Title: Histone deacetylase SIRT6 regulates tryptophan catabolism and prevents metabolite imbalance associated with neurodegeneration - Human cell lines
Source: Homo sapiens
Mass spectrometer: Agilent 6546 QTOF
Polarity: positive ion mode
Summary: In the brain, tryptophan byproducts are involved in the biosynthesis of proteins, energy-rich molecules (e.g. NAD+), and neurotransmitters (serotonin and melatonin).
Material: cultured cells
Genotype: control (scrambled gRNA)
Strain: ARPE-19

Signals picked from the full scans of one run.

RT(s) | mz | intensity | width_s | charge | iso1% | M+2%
1036 | 838.746 | 1.8e4 | 10 | 1 | 61 | -
1036 | 918.808 | 1.7e4 | 11 | 1 | 73 | 52
1036 | 780.669 | 1.7e4 | 10 | 1 | 64 | -
1036 | 766.655 | 1.7e4 | 10 | 1 | 71 | -
1036 | 850.746 | 1.6e4 | 10 | 1 | 66 | -
1036 | 920.783 | 1.6e4 | 10 | 1 | 68 | 70
1037 | 306.169 | 5.3e4 | 23 | - | - | -
1037 | 127.099 | 3.7e4 | 8 | - | - | -
1037 | 492.403 | 2.1e4 | 10 | - | - | -
1037 | 104.023 | 2.1e4 | 15 | - | - | -
1037 | 118.122 | 1.8e4 | 33 | - | - | -
1037 | 221.937 | 1.6e4 | 11 | - | - | -
1037 | 219.941 | 1.6e4 | 11 | - | - | -
1037 | 530.513 | 1.6e4 | 13 | - | - | -
1038 | 115.123 | 5.3e4 | 10 | - | - | -
1038 | 130.097 | 3.8e4 | 18 | - | - | -
1038 | 431.384 | 2.5e4 | 5 | - | - | -
1038 | 139.050 | 1.8e4 | 10 | - | - | -
1040 | 104.107 | 7.4e4 | 44 | - | - | -
1040 | 198.862 | 1.9e4 | 20 | - | - | -
1041 | 60.055 | 2.2e4 | 9 | - | - | -
1043 | 173.201 | 3.0e4 | 10 | - | - | -
1043 | 137.071 | 2.4e4 | 16 | - | - | -
1043 | 196.865 | 2.3e4 | 18 | - | - | -
1043 | 455.370 | 1.6e4 | 9 | - | - | -
1045 | 217.104 | 6.0e4 | 34 | 1 | 13 | -
1045 | 140.903 | 2.0e4 | 20 | - | - | -
1045 | 324.807 | 1.8e4 | 11 | - | - | -
1045 | 392.795 | 1.8e4 | 8 | - | - | -
1046 | 206.893 | 7.2e4 | 10 | - | - | -
1046 | 173.078 | 5.7e4 | 29 | - | - | -
1046 | 185.114 | 5.4e4 | 30 | 1 | 10 | -
1046 | 96.921 | 4.5e4 | 10 | - | - | -
1046 | 208.890 | 4.5e4 | 10 | - | - | -
1046 | 138.906 | 3.6e4 | 18 | - | - | -
1046 | 332.839 | 2.2e4 | 10 | - | - | -
1046 | 132.055 | 2.2e4 | 10 | - | - | -
1046 | 400.826 | 2.0e4 | 9 | - | - | -
1046 | 334.836 | 2.0e4 | 10 | - | - | -
1046 | 98.919 | 1.9e4 | 16 | - | - | -
1046 | 222.867 | 1.9e4 | 10 | - | - | -
1046 | 701.408 | 1.8e4 | 21 | - | - | -
1047 | 82.945 | 9.7e4 | 13 | - | - | -
1047 | 121.974 | 6.3e4 | 11 | - | - | -
1047 | 274.881 | 3.5e4 | 10 | - | - | -
1047 | 342.868 | 3.3e4 | 10 | - | - | -
1047 | 123.971 | 2.3e4 | 10 | - | - | -
1047 | 344.865 | 2.2e4 | 15 | - | - | -
1047 | 402.823 | 2.2e4 | 9 | - | - | -
1047 | 276.878 | 2.1e4 | 9 | - | - | -
1047 | 470.810 | 1.9e4 | 10 | - | - | -
1047 | 725.121 | 1.9e4 | 6 | 1 | 65 | 58
1047 | 305.156 | 1.8e4 | 226 | - | - | -
1048 | 148.935 | 9.7e4 | 11 | - | - | -
1048 | 325.270 | 6.7e4 | 11 | - | - | -
1048 | 150.932 | 3.5e4 | 10 | - | - | -
1048 | 410.855 | 3.3e4 | 11 | - | - | -
1048 | 478.842 | 2.8e4 | 10 | - | - | -
1048 | 412.852 | 2.2e4 | 13 | - | - | -
1048 | 480.840 | 2.2e4 | 10 | - | - | -
1048 | 548.827 | 1.8e4 | 10 | - | - | -
1048 | 604.787 | 1.6e4 | 5 | - | - | -
1050 | 352.897 | 6.9e4 | 13 | - | - | -
1050 | 65.012 | 6.5e4 | 13 | - | - | -
1050 | 218.919 | 6.4e4 | 13 | - | - | -
1050 | 284.909 | 6.1e4 | 11 | - | - | -
1050 | 546.830 | 2.7e4 | 10 | - | - | -
1050 | 682.804 | 2.3e4 | 9 | - | - | -
1050 | 614.817 | 2.3e4 | 10 | - | - | -
1050 | 354.894 | 2.3e4 | 13 | - | - | -
1050 | 750.791 | 2.0e4 | 9 | - | - | -
1050 | 286.907 | 1.9e4 | 11 | - | - | -
1050 | 190.901 | 1.8e4 | 11 | - | - | -
1050 | 135.003 | 1.8e4 | 29 | - | - | -
1051 | 294.938 | 1.3e5 | 9 | - | - | -
1051 | 362.926 | 1.2e5 | 9 | 1 | 7 | -
1051 | 430.913 | 1.0e5 | 9 | 1 | 9 | -
1051 | 498.900 | 8.4e4 | 9 | - | - | -
1051 | 566.887 | 7.3e4 | 6 | - | - | -
1051 | 420.884 | 6.2e4 | 10 | - | - | -
1051 | 634.875 | 6.0e4 | 6 | - | - | -
1051 | 556.858 | 5.8e4 | 9 | - | - | -
1051 | 488.871 | 5.6e4 | 10 | - | - | -
1051 | 624.846 | 5.2e4 | 6 | - | - | -
1051 | 702.862 | 4.9e4 | 6 | - | - | -
1051 | 770.849 | 4.1e4 | 6 | - | - | -
1051 | 692.833 | 4.1e4 | 8 | - | - | -
1051 | 760.820 | 4.0e4 | 6 | - | - | -
1051 | 828.807 | 3.7e4 | 6 | - | - | -
1051 | 896.795 | 3.3e4 | 6 | - | - | -
1051 | 838.836 | 3.2e4 | 6 | - | - | -
1051 | 906.824 | 2.9e4 | 5 | - | - | -
1051 | 422.881 | 2.5e4 | 10 | - | - | -
1051 | 964.783 | 2.5e4 | 6 | - | - | -
1051 | 747.490 | 2.5e4 | 29 | 1 | 41 | -
1051 | 974.811 | 2.1e4 | 5 | - | - | -
1051 | 326.876 | 2.0e4 | 9 | - | - | -
1051 | 490.868 | 1.9e4 | 9 | - | - | -
1051 | 558.856 | 1.9e4 | 8 | - | - | -
1051 | 65.024 | 1.9e4 | 14 | - | - | -
